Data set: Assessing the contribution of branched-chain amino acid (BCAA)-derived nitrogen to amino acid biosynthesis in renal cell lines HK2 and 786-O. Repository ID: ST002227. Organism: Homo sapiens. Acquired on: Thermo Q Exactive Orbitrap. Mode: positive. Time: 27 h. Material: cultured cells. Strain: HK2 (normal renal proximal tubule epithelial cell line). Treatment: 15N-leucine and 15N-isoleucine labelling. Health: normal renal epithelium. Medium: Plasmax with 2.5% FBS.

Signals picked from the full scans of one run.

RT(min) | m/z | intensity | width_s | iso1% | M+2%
7.79 | 148.034 | 1.4e5 | 15 | - | -
7.79 | 105.067 | 1.3e5 | 23 | - | -
7.81 | 98.984 | 6.8e5 | 15 | - | -
7.81 | 198.185 | 2.4e5 | 113 | - | -
7.81 | 390.283 | 1.6e5 | 29 | - | -
7.81 | 156.101 | 1.2e5 | 55 | - | -
7.81 | 116.107 | 9.2e4 | 37 | - | -
7.83 | 136.021 | 7.8e5 | 210 | - | -
7.83 | 332.184 | 4.2e5 | 123 | - | -
7.83 | 145.097 | 2.9e5 | 25 | - | -
7.83 | 430.070 | 2.5e5 | 28 | - | -
7.83 | 280.164 | 2.2e5 | 103 | - | -
7.83 | 162.091 | 2.0e5 | 18 | - | -
7.83 | 172.120 | 1.7e5 | 6 | - | -
7.83 | 142.116 | 1.2e5 | 19 | - | -
7.85 | 241.154 | 1.0e6 | 123 | - | -
7.85 | 432.066 | 2.5e5 | 29 | - | -
7.85 | 408.367 | 1.7e5 | 109 | - | -
7.85 | 139.049 | 1.6e5 | 11 | - | -
7.85 | 104.074 | 1.2e5 | 19 | - | -
7.85 | 80.049 | 1.2e5 | 43 | - | -
7.85 | 180.101 | 1.1e5 | 64 | - | -
7.85 | 104.059 | 1.1e5 | 19 | - | -
7.85 | 221.137 | 1.0e5 | 9 | - | -
7.87 | 348.027 | 1.0e5 | 79 | - | -
7.89 | 254.993 | 1.3e5 | 85 | - | -
7.92 | 158.096 | 1.1e5 | 67 | - | -
7.94 | 99.055 | 2.3e5 | 117 | - | -
7.94 | 149.026 | 1.1e5 | 20 | - | -
7.96 | 84.044 | 1.1e6 | 9 | - | -
7.96 | 156.138 | 3.8e5 | 127 | - | -
7.96 | 188.034 | 1.9e5 | 18 | - | -
7.96 | 333.188 | 9.7e4 | 74 | - | -
8.00 | 277.088 | 4.5e5 | 24 | 12 | -
8.00 | 343.233 | 1.8e5 | 19 | - | -
8.04 | 391.283 | 4.3e5 | 129 | - | -
8.07 | 148.096 | 2.2e5 | 27 | - | -
8.07 | 207.158 | 1.1e5 | 65 | - | -
8.07 | 199.082 | 1.1e5 | 17 | - | -
8.09 | 269.038 | 2.7e5 | 18 | - | -
